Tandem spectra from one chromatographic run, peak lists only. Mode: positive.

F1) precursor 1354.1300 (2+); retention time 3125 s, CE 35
Abundant (above 50% of base peak): [1942.8606 / 1947.8484]
Less abundant (15-50%): [1966.7230 / 1978.6710 / 1983.6013 / 1990.3733]
Low abundance (below 15%): [1779.9432 / 1896.7581 / 1908.8660 / 1910.7816 / 1931.1747 / 1932.3827 / 1934.8914 / 1950.1746 / 1951.6770 / 1963.9327 / 1974.6327 / 1976.0746 / 1977.8875 / 1984.3572 / 1992.8414 / 1995.2395]

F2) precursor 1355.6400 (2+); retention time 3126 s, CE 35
Abundant (above 50% of base peak): [1962.1383 / 1972.2639 / 1978.6141 / 1980.5197 / 1989.8436]
Less abundant (15-50%): [1918.9578 / 1930.5251 / 1947.0072 / 1953.0305 / 1959.1759 / 1964.7386 / 1967.8400 / 1974.8510 / 1976.6941 / 1983.1869 / 1988.9670 / 1994.6038 / 1997.4812 / 1998.1954 / 1999.3390]
Low abundance (below 15%): [1794.2328 / 1995.5846]

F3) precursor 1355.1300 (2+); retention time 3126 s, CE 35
Abundant (above 50% of base peak): [1930.1964 / 1967.8793 / 1971.6942 / 1975.1744 / 1992.9172]
Less abundant (15-50%): [1898.9348 / 1925.6418 / 1927.5245 / 1930.9906 / 1936.5387 / 1945.4791 / 1946.3583 / 1949.4486 / 1951.3440 / 1954.3846 / 1962.4193 / 1972.7924 / 1973.9406 / 1980.8634 / 1988.9379 / 1990.5406]
Low abundance (below 15%): [1926.8455]

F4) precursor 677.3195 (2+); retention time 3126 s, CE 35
Abundant (above 50% of base peak): [593.9985 / 638.3159 / 639.8564 / 776.1425 / 872.0745]
Less abundant (15-50%): [414.4864 / 461.3453 / 465.3757 / 569.8138 / 574.5475 / 582.9321 / 591.5847 / 636.4684 / 646.5361 / 660.5688 / 665.5634 / 738.4943 / 748.4170 / 849.5172 / 1021.5458 / 1089.6296 / 1110.9885]

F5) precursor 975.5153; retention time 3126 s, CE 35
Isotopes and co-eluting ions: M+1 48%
Abundant (above 50% of base peak): [590.9622 / 616.3799 / 769.1642 / 775.5549 / 796.5649 / 831.9144 / 846.2975 / 880.7615 / 936.4555]
Less abundant (15-50%): [579.5282 / 584.6136 / 588.2284 / 631.4977 / 635.1554 / 690.2809 / 713.2459 / 715.8292 / 803.6409 / 812.3986 / 874.0825 / 892.4337 / 959.5556]

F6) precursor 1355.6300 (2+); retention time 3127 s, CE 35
Abundant (above 50% of base peak): [1931.9803 / 1969.1534 / 1975.2240 / 1999.8495]
Less abundant (15-50%): [1847.3666 / 1859.0289 / 1867.5994 / 1911.4523 / 1923.8324 / 1933.7853 / 1940.3903 / 1944.6306 / 1956.1776 / 1967.2916 / 1974.1412 / 1984.0559 / 1991.2703 / 1994.5443 / 1997.7985 / 1999.0292]
Low abundance (below 15%): [1942.8314 / 1988.8137]

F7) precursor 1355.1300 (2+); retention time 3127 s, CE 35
Abundant (above 50% of base peak): [1954.6376 / 1982.9368 / 1992.3811]
Less abundant (15-50%): [1848.9701 / 1862.4808 / 1873.2433 / 1878.4915 / 1902.2814 / 1926.0294 / 1943.9115 / 1952.7233 / 1967.1188 / 1972.0538 / 1975.2849 / 1979.8407 / 1980.5706 / 1988.9705 / 1996.3160]
Low abundance (below 15%): [1957.9285 / 1963.3978 / 1997.1121 / 1999.0281]

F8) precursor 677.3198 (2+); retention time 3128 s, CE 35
Abundant (above 50% of base peak): [432.4508 / 538.5688 / 546.3297 / 560.5959 / 564.4628 / 659.4581 / 660.5208 / 665.6038 / 764.6727 / 815.5490 / 825.6492 / 896.4634 / 900.1013 / 959.5134 / 1045.8048 / 1092.1765]
Less abundant (15-50%): [334.1812 / 587.1973 / 622.5806 / 781.5707 / 809.0681 / 951.0728]

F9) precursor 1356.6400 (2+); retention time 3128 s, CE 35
Abundant (above 50% of base peak): [1946.9949 / 1978.0079 / 1991.3666]
Less abundant (15-50%): [1834.7078 / 1881.8424 / 1888.4139 / 1899.0286 / 1906.1746 / 1923.1077 / 1943.3966 / 1958.4348 / 1960.4540 / 1963.8342 / 1965.1720 / 1968.9050 / 1973.5297 / 1974.6588 / 1985.3230 / 1990.4631 / 1992.3734 / 1995.0548 / 1998.7704]

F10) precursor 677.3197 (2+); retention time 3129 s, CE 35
Abundant (above 50% of base peak): [518.3831 / 546.3370 / 565.5407 / 600.2224 / 615.9834 / 649.7333 / 791.0071 / 813.3524]
Less abundant (15-50%): [390.5455 / 501.7266 / 564.6192 / 600.9865 / 606.1890 / 612.8524 / 660.6164 / 663.2297 / 666.3215 / 692.3153 / 737.7608 / 823.0090 / 850.9409 / 852.2208]

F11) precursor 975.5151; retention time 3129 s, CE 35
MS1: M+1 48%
Abundant (above 50% of base peak): [688.3908 / 717.6646 / 796.1916 / 836.4201 / 902.1637 / 931.3425 / 959.3828]
Less abundant (15-50%): [558.3384 / 616.7549 / 631.3123 / 655.6177 / 656.5828 / 689.4975 / 743.4816 / 768.6864 / 776.6171 / 777.6465 / 799.6140 / 812.6104 / 872.6230 / 880.9182 / 900.4635]

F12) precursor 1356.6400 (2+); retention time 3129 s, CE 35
Abundant (above 50% of base peak): [1968.6824 / 1987.0232]
Less abundant (15-50%): [1926.9529 / 1957.5662 / 1963.5950 / 1964.7004 / 1974.1918 / 1975.0891 / 1983.1886 / 1983.8038 / 1993.2917]
Low abundance (below 15%): [1768.4679 / 1947.0079 / 1960.5907 / 1967.0603 / 1971.2699 / 1978.1002 / 1987.6400 / 1988.9147 / 1994.6583 / 1997.4723 / 1999.7430]

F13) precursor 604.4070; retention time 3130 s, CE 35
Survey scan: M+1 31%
Abundant (above 50% of base peak): [439.1959]
Less abundant (15-50%): [326.1336 / 411.3309]
Low abundance (below 15%): [213.0217 / 227.0443 / 279.1833 / 281.1065 / 340.1360 / 392.3097 / 473.2304 / 586.4255]

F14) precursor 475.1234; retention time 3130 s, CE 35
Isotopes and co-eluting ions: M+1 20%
Abundant (above 50% of base peak): [271.0970]

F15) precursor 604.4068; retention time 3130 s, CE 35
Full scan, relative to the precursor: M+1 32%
Abundant (above 50% of base peak): [439.2021]
Less abundant (15-50%): [326.1625 / 411.2033 / 586.2581]
Low abundance (below 15%): [212.9317 / 226.9731 / 281.1782 / 340.2299 / 392.1570 / 473.3119]

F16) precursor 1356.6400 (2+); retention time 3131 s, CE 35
Abundant (above 50% of base peak): [1907.1903 / 1989.8922 / 1990.8689]
Less abundant (15-50%): [1879.7078 / 1887.3187 / 1901.2098 / 1940.1667 / 1947.9659 / 1983.1208 / 1997.0314 / 1998.2562]
Low abundance (below 15%): [1827.3987 / 1929.8539 / 1931.6708 / 1933.4020 / 1952.9275 / 1957.9636 / 1960.7863 / 1964.2677 / 1976.0621 / 1987.8983 / 1999.0409]

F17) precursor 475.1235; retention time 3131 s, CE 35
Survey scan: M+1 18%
Abundant (above 50% of base peak): [271.1313]

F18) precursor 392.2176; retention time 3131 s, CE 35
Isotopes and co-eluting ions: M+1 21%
Abundant (above 50% of base peak): [257.0760]
Less abundant (15-50%): [275.0791 / 374.2295]
Low abundance (below 15%): [190.1571 / 218.1174 / 229.0739]

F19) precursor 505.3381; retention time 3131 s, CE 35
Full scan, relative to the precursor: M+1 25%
Abundant (above 50% of base peak): [279.1925 / 374.1154]
Less abundant (15-50%): [245.1834 / 261.0103 / 329.2147 / 487.2927]
Low abundance (below 15%): [227.1045 / 233.1139 / 340.1392 / 392.2837 / 459.3314]

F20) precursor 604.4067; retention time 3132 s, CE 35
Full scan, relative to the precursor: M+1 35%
Abundant (above 50% of base peak): [439.1830]
Less abundant (15-50%): [326.0976 / 411.2571]
Low abundance (below 15%): [212.9961 / 227.0825 / 281.1927 / 340.1694 / 392.2112 / 473.3163 / 586.3282]

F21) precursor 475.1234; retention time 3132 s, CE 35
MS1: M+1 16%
Abundant (above 50% of base peak): [271.0717]

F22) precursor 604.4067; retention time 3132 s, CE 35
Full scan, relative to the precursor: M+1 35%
Abundant (above 50% of base peak): [439.2154]
Less abundant (15-50%): [326.1055 / 411.2582 / 440.2932]
Low abundance (below 15%): [213.0323 / 227.0899 / 281.1163 / 327.1965 / 340.1556 / 392.2139 / 412.3496 / 473.1608 / 586.3357 / 587.3625]

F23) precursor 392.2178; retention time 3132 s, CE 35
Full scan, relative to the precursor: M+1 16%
Abundant (above 50% of base peak): [257.1189]
Less abundant (15-50%): [275.1176 / 374.2361]
Low abundance (below 15%): [190.0275 / 218.1960 / 229.0569]

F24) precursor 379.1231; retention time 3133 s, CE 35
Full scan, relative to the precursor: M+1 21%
Abundant (above 50% of base peak): [247.0069 / 361.0966]
Less abundant (15-50%): [186.9308 / 282.8997]
Low abundance (below 15%): [169.0432 / 223.0188 / 228.8788 / 241.0625 / 244.9539 / 288.9958 / 290.3373 / 320.2821 / 336.8802 / 343.2631 / 370.0368]

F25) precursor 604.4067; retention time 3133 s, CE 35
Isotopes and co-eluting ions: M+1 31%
Abundant (above 50% of base peak): [439.2416]
Less abundant (15-50%): [326.1093 / 411.3159 / 440.2103]
Low abundance (below 15%): [213.0452 / 227.1101 / 281.1740 / 327.1682 / 340.1152 / 392.2098 / 412.4006 / 473.2027 / 586.3333 / 587.4931]

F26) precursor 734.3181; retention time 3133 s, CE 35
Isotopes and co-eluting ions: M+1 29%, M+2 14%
Abundant (above 50% of base peak): [588.1172 / 602.3328]
Less abundant (15-50%): [475.0696 / 645.2632 / 715.4932 / 716.5092]
Low abundance (below 15%): [390.2341 / 439.3666 / 447.1936 / 470.3273 / 489.3623 / 503.2415 / 524.3593 / 552.3122 / 560.5549 / 561.3417 / 568.3826 / 574.4612 / 585.2407 / 603.3813 / 616.3940 / 644.3429]

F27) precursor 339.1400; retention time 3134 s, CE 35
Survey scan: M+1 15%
Abundant (above 50% of base peak): [166.0130]
Low abundance (below 15%): [173.8079 / 178.0772 / 208.1256 / 224.1585 / 278.0288 / 285.1172 / 292.2176 / 311.2678 / 316.7772 / 321.2589 / 324.4040]

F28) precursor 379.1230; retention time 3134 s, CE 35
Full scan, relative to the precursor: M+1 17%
Abundant (above 50% of base peak): [246.9661 / 361.0744]
Less abundant (15-50%): [186.9025 / 240.9342 / 289.0571]
Low abundance (below 15%): [126.9254 / 168.9147 / 223.0844 / 229.0103 / 265.1171 / 283.1460 / 343.0977]

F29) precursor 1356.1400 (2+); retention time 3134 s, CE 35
Abundant (above 50% of base peak): [1860.9725 / 1954.9954 / 1970.6605]
Less abundant (15-50%): [1894.4685 / 1908.6365 / 1919.1505 / 1940.7208 / 1947.2179 / 1948.9105 / 1951.5372 / 1957.7306 / 1959.0763 / 1961.1824 / 1969.3489 / 1976.2052 / 1984.7887 / 1988.5985 / 1993.9573]
Low abundance (below 15%): [1904.9265 / 1931.4261 / 1939.6918 / 1997.4578]

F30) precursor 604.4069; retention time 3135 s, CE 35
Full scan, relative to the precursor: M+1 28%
Abundant (above 50% of base peak): [439.2068]
Less abundant (15-50%): [326.1502 / 411.2382 / 440.2260]
Low abundance (below 15%): [213.0237 / 227.0291 / 281.0413 / 327.1188 / 340.1830 / 392.1838 / 412.3143 / 473.1927 / 586.3157 / 587.3165]

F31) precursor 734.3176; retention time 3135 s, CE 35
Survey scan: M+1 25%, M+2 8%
Abundant (above 50% of base peak): [588.1025]
Less abundant (15-50%): [475.1848 / 561.1959 / 602.3517 / 645.1641]
Low abundance (below 15%): [446.9675 / 574.4515 / 603.5159 / 689.4898 / 715.6004 / 716.3941]

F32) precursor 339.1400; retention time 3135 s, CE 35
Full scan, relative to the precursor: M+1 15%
Abundant (above 50% of base peak): [166.0828]
Low abundance (below 15%): [119.9798 / 173.9896 / 321.0685]

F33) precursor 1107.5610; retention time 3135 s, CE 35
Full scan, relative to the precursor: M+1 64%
Abundant (above 50% of base peak): [481.2581 / 1089.6174]
Less abundant (15-50%): [654.0229 / 781.0612 / 812.6078 / 837.5720 / 863.5636 / 876.8278 / 918.5458 / 1010.7970 / 1045.8130 / 1052.9807 / 1077.9030 / 1084.9219]
Low abundance (below 15%): [792.8685 / 839.7045 / 1027.2860 / 1072.8132]

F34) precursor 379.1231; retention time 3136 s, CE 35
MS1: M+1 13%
Abundant (above 50% of base peak): [361.0985]
Less abundant (15-50%): [186.9400 / 241.0237 / 246.9581 / 282.9706]
Low abundance (below 15%): [126.8267 / 168.9811 / 175.1416 / 223.0955 / 228.9844 / 261.0209 / 288.9803 / 300.8113 / 343.1250 / 370.3241]

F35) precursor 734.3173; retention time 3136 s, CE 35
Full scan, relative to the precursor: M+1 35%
Abundant (above 50% of base peak): [588.2574]
Less abundant (15-50%): [475.0972 / 561.3287 / 602.3242 / 645.1383]
Low abundance (below 15%): [447.2013 / 489.1926 / 503.3506 / 560.0543 / 568.4601 / 574.4484 / 603.4035 / 715.6539 / 716.4033]

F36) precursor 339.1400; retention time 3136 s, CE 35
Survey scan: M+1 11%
Abundant (above 50% of base peak): [166.1336]
Low abundance (below 15%): [120.0731 / 173.9706 / 226.2446 / 293.2584 / 321.2517]

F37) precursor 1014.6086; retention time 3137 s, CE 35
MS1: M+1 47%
Abundant (above 50% of base peak): [752.3414 / 770.3423 / 883.5226]
Less abundant (15-50%): [865.4578 / 996.5864]
Low abundance (below 15%): [339.3920 / 411.3081 / 524.1401 / 528.1528 / 542.4101 / 623.3256 / 637.3124 / 639.2117 / 641.1884 / 655.3711 / 750.2621 / 796.5269 / 804.6273 / 841.2897 / 958.5161 / 976.2084 / 978.7273]

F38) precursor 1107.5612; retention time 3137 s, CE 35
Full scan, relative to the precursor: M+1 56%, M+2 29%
Abundant (above 50% of base peak): [477.4335 / 781.6224 / 902.4961 / 1006.7061 / 1008.6993 / 1049.8282 / 1089.9453]
Less abundant (15-50%): [552.4834 / 566.5557 / 620.2394 / 763.2464 / 774.2633 / 792.5861 / 879.7346 / 897.2753 / 937.6868 / 942.6042 / 975.4436 / 986.4592 / 994.0522 / 1046.0123]

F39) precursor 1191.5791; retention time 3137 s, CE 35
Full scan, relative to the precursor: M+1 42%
Abundant (above 50% of base peak): [971.6335 / 1008.4209 / 1152.9841 / 1166.8464]
Less abundant (15-50%): [336.7980 / 433.0848 / 530.0371 / 680.3642 / 845.2773 / 955.6206 / 1024.6648 / 1029.2922 / 1044.5323 / 1045.5352 / 1089.6281 / 1124.0347 / 1124.9567 / 1132.7920 / 1143.1074 / 1147.3877 / 1154.8523 / 1181.6938]

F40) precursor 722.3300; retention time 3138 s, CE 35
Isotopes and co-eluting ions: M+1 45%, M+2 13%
Abundant (above 50% of base peak): [449.2383 / 460.1631]
Less abundant (15-50%): [263.1343 / 415.1971]
Low abundance (below 15%): [274.1171 / 343.1273 / 432.3249 / 556.2355 / 557.2326 / 589.4999 / 606.2824 / 703.4307 / 704.4974]

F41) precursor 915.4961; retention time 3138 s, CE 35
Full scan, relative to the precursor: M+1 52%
Abundant (above 50% of base peak): [650.7007 / 657.4474 / 687.5540 / 749.5579 / 759.1432 / 802.2786 / 853.9646 / 874.7734 / 897.4234 / 898.3571 / 901.1579]
Less abundant (15-50%): [469.3719 / 633.3228 / 668.7504 / 693.4515 / 703.3519 / 721.4567 / 762.4355 / 765.4597 / 784.3071 / 803.1814 / 859.4553]

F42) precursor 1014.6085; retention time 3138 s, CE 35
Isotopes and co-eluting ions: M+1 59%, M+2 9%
Abundant (above 50% of base peak): [752.2756 / 883.4198]
Less abundant (15-50%): [641.3792 / 770.5728 / 865.4143 / 996.5013]
Low abundance (below 15%): [487.2801 / 524.1301 / 560.3973 / 623.3490 / 637.1188 / 639.5004 / 657.3320 / 665.5405 / 847.2727 / 855.3846 / 856.6790 / 879.0211 / 923.6669 / 978.8000 / 984.8239 / 1000.3292]

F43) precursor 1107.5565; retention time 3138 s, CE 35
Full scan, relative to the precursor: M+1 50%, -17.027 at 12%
Abundant (above 50% of base peak): [863.2568 / 1087.1307]
Less abundant (15-50%): [329.0624 / 584.4600 / 641.2336 / 734.2722 / 764.6170 / 844.4972 / 850.4972 / 861.6173 / 872.3918 / 891.0138 / 922.2391 / 934.6692 / 969.2308 / 975.6764 / 984.6194 / 1001.4297 / 1088.4740 / 1089.8197 / 1090.4961 / 1093.5554]

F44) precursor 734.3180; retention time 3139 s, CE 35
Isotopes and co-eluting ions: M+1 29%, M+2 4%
Abundant (above 50% of base peak): [490.1806 / 603.3929]
Less abundant (15-50%): [344.1529 / 388.0858 / 470.5425 / 475.0803 / 568.5148 / 575.2464 / 589.4818 / 602.1743 / 630.4786 / 654.9742 / 716.2827]
Low abundance (below 15%): [257.1486 / 436.6796 / 489.0118 / 531.3165 / 608.5717 / 618.2979 / 635.1440 / 689.2986 / 717.3679]

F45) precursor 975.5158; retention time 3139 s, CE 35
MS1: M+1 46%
Abundant (above 50% of base peak): [624.4450 / 826.4467 / 860.4626 / 861.7032 / 897.0148 / 932.6803]
Less abundant (15-50%): [469.8937 / 492.2543 / 537.2422 / 584.1896 / 593.2985 / 677.8971 / 713.2703 / 727.3110 / 793.3441 / 801.6733 / 803.2760 / 820.6827 / 875.2170 / 888.6944 / 889.9151 / 918.4582]

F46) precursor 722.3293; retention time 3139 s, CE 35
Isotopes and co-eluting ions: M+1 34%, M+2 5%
Abundant (above 50% of base peak): [449.3137 / 460.2436]
Less abundant (15-50%): [263.0700 / 274.1569 / 415.2869]
Low abundance (below 15%): [343.1924 / 432.2096 / 556.5685 / 557.3886 / 704.4648]

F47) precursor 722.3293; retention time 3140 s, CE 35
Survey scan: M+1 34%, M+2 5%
Abundant (above 50% of base peak): [449.2473 / 460.1705]
Less abundant (15-50%): [263.2174 / 274.1098 / 415.1413 / 461.1700]
Low abundance (below 15%): [343.1349 / 416.2681 / 432.3143 / 450.2486 / 557.2109 / 558.3928 / 704.3876 / 705.4758]

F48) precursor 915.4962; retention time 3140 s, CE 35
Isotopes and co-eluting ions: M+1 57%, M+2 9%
Abundant (above 50% of base peak): [729.5141 / 800.4229 / 879.4399 / 897.6082]
Less abundant (15-50%): [512.1512 / 669.3926 / 687.3610 / 719.3583 / 734.2395 / 749.6870 / 775.8537 / 777.3608 / 783.3423 / 784.5486 / 814.8874 / 843.3162 / 866.1333 / 871.7895 / 876.5645 / 881.0388 / 898.4706 / 902.8872]

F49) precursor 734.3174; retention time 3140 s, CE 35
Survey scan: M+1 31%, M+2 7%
Abundant (above 50% of base peak): [589.1960 / 603.5587]
Less abundant (15-50%): [475.2012 / 476.1362 / 562.3727 / 588.3917 / 646.3065 / 716.6972 / 717.5881]
Low abundance (below 15%): [285.2091 / 415.2601 / 490.0908 / 561.3845 / 569.5706 / 570.5431 / 587.6080 / 602.4621 / 604.2895 / 617.2515 / 619.5206 / 718.3640 / 726.5930]

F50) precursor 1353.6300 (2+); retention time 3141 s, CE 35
Abundant (above 50% of base peak): [1940.8636 / 1972.9930 / 1973.7507 / 1989.3007 / 1997.3624 / 1998.5328]
Less abundant (15-50%): [1845.9852 / 1892.4989 / 1900.8986 / 1910.4235 / 1928.4572 / 1956.9456 / 1964.1179 / 1972.1517 / 1975.8578 / 1976.5167 / 1982.6459 / 1984.7253 / 1985.9412 / 1992.8258 / 1993.8959]
Low abundance (below 15%): [1741.4240]

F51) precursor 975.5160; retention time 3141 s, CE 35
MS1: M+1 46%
Abundant (above 50% of base peak): [429.2335 / 436.7591 / 522.7835 / 674.5926 / 682.5932 / 702.6443 / 766.8867 / 796.4380 / 828.2903 / 859.6818 / 909.4290 / 912.3174 / 922.5153 / 944.4663 / 957.6169 / 960.3240]
Less abundant (15-50%): [283.1727 / 538.5244 / 558.4427 / 755.9844 / 833.3229 / 886.6290]

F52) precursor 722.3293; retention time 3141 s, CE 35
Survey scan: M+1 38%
Abundant (above 50% of base peak): [449.2726 / 460.2408]
Less abundant (15-50%): [263.1518 / 415.2269]
Low abundance (below 15%): [274.1391 / 343.1706 / 432.2823 / 556.4151 / 557.3622 / 704.3582]

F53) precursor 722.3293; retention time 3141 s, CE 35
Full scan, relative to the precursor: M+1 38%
Abundant (above 50% of base peak): [449.2552 / 460.1807]
Less abundant (15-50%): [263.1212 / 415.1368 / 461.1534]
Low abundance (below 15%): [246.1984 / 274.0492 / 343.1837 / 416.2015 / 432.1909 / 450.3305 / 557.2842 / 558.3375 / 704.4799]

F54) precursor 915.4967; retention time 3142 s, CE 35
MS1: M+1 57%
Abundant (above 50% of base peak): [687.3535 / 701.4590 / 881.8470]
Less abundant (15-50%): [580.4372 / 587.8792 / 646.9296 / 651.4241 / 726.4304 / 734.4719 / 745.6735 / 771.7639 / 793.5828 / 794.8315 / 817.1345 / 822.9663 / 826.4274 / 851.6074 / 865.6878 / 872.3232 / 879.0983 / 897.5718 / 898.9767]

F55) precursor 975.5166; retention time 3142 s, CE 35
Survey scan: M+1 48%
Abundant (above 50% of base peak): [852.5527 / 853.2667]
Less abundant (15-50%): [495.8810 / 603.3643 / 712.1129 / 713.9518 / 808.8247 / 810.2127 / 814.7420 / 826.7949 / 828.3071 / 843.5756 / 844.5342 / 865.4086 / 872.8030 / 897.1754 / 902.0901 / 909.2988 / 910.1153 / 912.8419 / 914.9750 / 957.7822]

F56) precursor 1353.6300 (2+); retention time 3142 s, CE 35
Abundant (above 50% of base peak): [1889.9105 / 1987.5558]
Less abundant (15-50%): [1856.6974 / 1882.6969 / 1913.0768 / 1955.2660 / 1969.0199 / 1972.3333 / 1974.6410 / 1985.0999]
Low abundance (below 15%): [1925.4557 / 1930.3641 / 1931.5905 / 1951.3473 / 1960.8607 / 1964.5719 / 1971.4110 / 1975.3333 / 1978.2501 / 1982.4500 / 1993.1150 / 1999.3615]

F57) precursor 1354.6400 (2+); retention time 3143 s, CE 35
Abundant (above 50% of base peak): [1980.9606]
Less abundant (15-50%): [1885.2460 / 1943.0297 / 1984.4894 / 1989.4108]
Low abundance (below 15%): [1825.0217 / 1874.7738 / 1911.4664 / 1915.0121 / 1919.6981 / 1925.5431 / 1933.3881 / 1936.1093 / 1940.2805 / 1944.3090 / 1948.4335 / 1960.1428 / 1961.5787 / 1965.6210 / 1970.9338 / 1991.7609 / 1995.9827]

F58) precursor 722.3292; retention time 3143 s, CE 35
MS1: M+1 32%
Abundant (above 50% of base peak): [449.2551 / 460.1768]
Less abundant (15-50%): [263.1974 / 415.1240 / 461.1899]
Low abundance (below 15%): [274.0858 / 343.1487 / 416.1294 / 432.1038 / 450.3106 / 557.2371 / 704.3638]

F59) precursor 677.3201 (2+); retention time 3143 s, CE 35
Abundant (above 50% of base peak): [511.2800]
Less abundant (15-50%): [398.2211 / 510.2988 / 545.3158 / 658.4434]
Low abundance (below 15%): [374.2216 / 378.3138 / 397.1021 / 431.0081 / 432.0707 / 483.2412 / 518.4949 / 544.2036 / 559.2587 / 564.4932 / 587.3580 / 601.4914 / 615.0728 / 630.5234 / 659.3932 / 668.4076 / 848.1247]

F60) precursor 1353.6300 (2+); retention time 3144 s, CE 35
Abundant (above 50% of base peak): [1986.6127]
Less abundant (15-50%): [1822.0320 / 1898.7291 / 1929.1912 / 1942.9281 / 1944.5642 / 1973.3339 / 1976.7526 / 1981.3230 / 1987.9983 / 1998.0028]
Low abundance (below 15%): [1865.0770 / 1874.1415 / 1895.7834 / 1922.0868 / 1932.0052 / 1932.6765 / 1951.7013 / 1968.9637 / 1982.3591 / 1984.6549 / 1994.7190]

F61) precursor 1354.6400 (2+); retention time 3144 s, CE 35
Abundant (above 50% of base peak): [1910.5460 / 1984.6007 / 1987.9197 / 1990.8885]
Less abundant (15-50%): [1918.3971 / 1949.0453 / 1966.1100 / 1969.8556 / 1979.3796 / 1998.8005]
Low abundance (below 15%): [1845.1672 / 1878.5382 / 1904.8303 / 1942.9133 / 1961.9504 / 1966.8138 / 1968.8226 / 1974.5438 / 1986.4816 / 1995.2982 / 1996.1112 / 1997.1736]

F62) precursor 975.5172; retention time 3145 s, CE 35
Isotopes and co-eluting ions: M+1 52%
Abundant (above 50% of base peak): [472.3966 / 599.3137 / 843.3492 / 859.2166 / 863.5499 / 872.2531 / 891.8116 / 895.1208 / 901.7349 / 932.7211 / 958.3887]
Less abundant (15-50%): [387.4553 / 518.3775 / 585.0460 / 620.6214 / 695.3660 / 736.1896 / 790.1434 / 807.4542 / 811.4430 / 845.4791 / 884.1849]

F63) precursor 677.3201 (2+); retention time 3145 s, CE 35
Abundant (above 50% of base peak): [511.3217]
Less abundant (15-50%): [397.1459 / 398.3356 / 510.3112 / 545.3384 / 658.3174]
Low abundance (below 15%): [392.1468 / 412.2814 / 418.3660 / 440.4124 / 482.6827 / 483.3979 / 544.3839 / 564.6067 / 601.4255 / 659.3425 / 666.6596 / 905.8792]

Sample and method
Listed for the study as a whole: food metagenome, blank sample
Acquired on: LTQ-FT (Thermo Fisher Scientific)
This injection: food: Natto; organism: food metagenome
Study: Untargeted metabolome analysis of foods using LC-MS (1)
